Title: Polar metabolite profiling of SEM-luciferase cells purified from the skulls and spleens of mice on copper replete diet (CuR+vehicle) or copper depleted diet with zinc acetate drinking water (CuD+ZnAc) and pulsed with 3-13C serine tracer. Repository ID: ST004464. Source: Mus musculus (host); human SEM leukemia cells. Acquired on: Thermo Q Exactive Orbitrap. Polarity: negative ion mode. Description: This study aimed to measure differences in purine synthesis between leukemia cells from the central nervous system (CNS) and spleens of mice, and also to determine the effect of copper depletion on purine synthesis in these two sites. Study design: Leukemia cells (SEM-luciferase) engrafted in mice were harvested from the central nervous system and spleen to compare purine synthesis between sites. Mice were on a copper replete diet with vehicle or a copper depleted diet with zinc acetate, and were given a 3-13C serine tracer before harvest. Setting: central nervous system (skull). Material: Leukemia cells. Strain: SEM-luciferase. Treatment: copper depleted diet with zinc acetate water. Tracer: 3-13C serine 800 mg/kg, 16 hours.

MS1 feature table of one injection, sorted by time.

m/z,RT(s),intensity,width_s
350.043,431,2.6e5,15
257.037,432,1.4e6,21
192.989,432,1.3e6,15
330.062,432,9.3e5,14
303.002,432,9.1e5,13
333.045,432,3.6e5,14
302.053,432,3.0e5,21
664.120,433,1.2e6,17
136.004,433,9.3e5,15
220.984,433,8.1e5,15
391.069,433,6.1e5,26
194.986,433,4.8e5,12
279.038,433,4.0e5,10
204.970,433,3.8e5,5
350.054,433,3.7e5,13
361.040,433,2.8e5,21
157.037,434,2.6e6,18
288.998,434,1.6e6,17
294.992,434,8.8e5,23
239.004,434,4.0e5,25
155.018,434,3.4e5,13
217.049,435,1.8e6,17
275.047,435,9.5e5,26
202.973,435,8.6e5,12
296.989,435,6.3e5,16
232.984,435,6.2e5,12
352.070,435,4.5e5,26
343.053,435,4.0e5,9
304.999,435,2.7e5,8
421.077,436,7.2e5,20
136.863,436,4.7e5,18
298.988,436,3.4e5,14
246.026,436,3.2e5,12
320.052,437,6.3e5,16
305.016,437,5.9e5,25
540.987,437,3.3e5,7
339.058,439,3.9e6,23
213.982,439,2.3e6,114
117.019,439,2.2e6,71
132.868,439,2.1e6,18
145.063,439,1.5e6,6
189.004,439,1.4e6,26
158.994,439,1.2e6,16
318.052,439,1.2e6,21
319.032,439,1.0e6,34
341.073,439,7.8e5,12
219.046,439,5.2e5,21
363.075,439,4.2e5,12
257.030,439,3.3e5,23
311.062,440,1.7e6,17
317.033,440,1.6e6,24
134.865,440,1.0e6,17
185.010,440,1.0e6,24
385.063,440,6.0e5,16
305.033,440,5.9e5,13
316.037,440,5.5e5,15
198.005,440,4.0e5,18
320.093,440,2.4e5,8
193.024,441,6.8e5,9
289.038,442,3.9e6,14
175.033,442,2.5e6,14
246.057,442,1.5e6,11
288.041,442,1.2e6,11
107.037,442,1.1e6,15
340.061,442,5.8e5,17
310.999,442,4.0e5,18
275.054,442,3.8e5,11
145.051,442,3.6e5,12
323.043,443,6.9e5,14
334.059,443,5.1e5,36
346.047,443,4.5e5,7
92.928,444,3.8e6,30
94.925,444,3.0e6,18
366.971,444,5.4e5,86
130.981,444,5.3e5,14
178.033,444,4.8e5,10
409.100,445,5.7e5,16
108.902,445,3.4e5,10
285.026,447,8.3e5,29
154.994,447,3.2e5,10
160.992,448,2.8e6,34
170.834,448,9.0e5,16
86.001,448,7.1e5,29
160.025,448,6.6e5,31
267.072,448,6.0e5,17
144.007,449,3.5e6,32
144.966,449,3.4e6,8
286.001,449,1.9e6,13
145.003,449,1.7e6,26
347.044,449,1.6e6,21
145.028,449,1.3e6,13
322.053,449,9.9e5,13
373.078,449,4.1e5,13
321.967,450,1.9e6,16
160.842,450,1.9e6,17
290.089,450,1.6e6,13
326.066,450,9.8e5,11
382.966,450,9.0e5,29
323.964,450,5.4e5,11
215.068,451,4.0e6,15
145.024,451,2.8e6,18
247.046,451,2.3e6,22
148.022,451,1.4e6,21
222.992,451,1.1e6,18
117.008,451,1.0e6,16
313.007,451,6.2e5,10
331.045,451,3.8e5,9
161.843,452,8.9e5,9
163.840,452,4.5e5,9
329.033,454,2.1e6,16
196.986,454,2.0e6,19
152.996,454,1.4e6,46
199.805,454,1.2e6,26
299.022,454,8.5e5,7
159.845,454,8.0e5,10
345.028,455,2.0e6,16
128.892,455,1.3e6,19
119.054,455,1.0e6,7
140.983,455,8.3e5,18
144.966,456,2.4e6,7
145.026,456,2.0e6,16
512.151,456,9.0e5,17
178.976,456,9.0e5,23
91.717,456,5.7e5,31
140.976,456,5.7e5,11
175.014,457,1.9e6,33
145.030,457,1.8e6,16
72.943,457,1.7e6,17
195.811,457,1.7e6,25
198.983,457,8.0e5,21
197.808,458,2.5e6,24
216.994,458,2.4e6,23
162.839,458,1.7e6,17
124.988,458,1.5e6,16
70.946,458,1.4e6,11
130.889,458,1.1e6,7
285.990,458,9.6e5,15
112.988,459,3.7e6,33
209.989,459,1.9e6,21
185.004,459,1.4e6,17
562.954,459,1.1e6,21
217.036,459,9.9e5,11
217.030,459,7.4e5,33
73.029,459,6.7e5,18
294.078,459,6.0e5,6
163.074,460,3.7e6,13
183.007,460,3.3e6,37
278.999,460,2.9e6,10
219.051,460,2.9e6,34
215.033,460,2.0e6,23
275.041,460,1.8e6,14
166.039,460,1.7e6,15
212.999,460,1.5e6,18
295.074,460,1.2e6,19
168.036,460,7.4e5,6
159.030,460,6.1e5,10
175.050,460,5.5e5,14
293.052,460,4.7e5,19
123.062,462,1.7e6,11
201.022,462,1.6e6,16
578.949,462,1.1e6,15
200.020,462,8.7e5,19
350.032,462,6.8e5,11
246.020,462,6.5e5,13
291.073,462,6.4e5,10
177.041,462,6.1e5,14
275.014,462,6.0e5,23
118.999,462,5.2e5,11
285.026,462,4.7e5,14
352.974,462,4.3e5,27
175.016,463,3.5e6,29
174.962,463,2.6e6,8
244.023,463,1.5e6,29
383.048,463,1.5e6,27
305.052,463,1.3e6,15
178.032,463,1.3e6,15
235.046,463,1.2e6,30
155.035,463,1.1e6,17
201.017,463,1.1e6,11
187.025,463,8.2e5,14
366.058,463,7.2e5,15
278.003,463,6.5e5,25
313.062,463,5.4e5,19
100.012,463,5.1e5,30
173.046,463,5.1e5,23
352.029,463,4.9e5,13
362.993,463,4.9e5,18
245.039,464,2.3e6,35
113.025,464,2.2e6,9
174.964,464,1.5e6,16
175.008,464,1.2e6,5
439.149,464,1.1e6,15
233.067,464,1.0e6,15
74.025,464,1.0e6,18
154.028,464,8.7e5,10
363.094,464,4.4e5,15
349.998,464,4.3e5,8
175.088,465,2.0e6,19
125.025,465,1.5e6,18
174.041,465,1.3e6,27
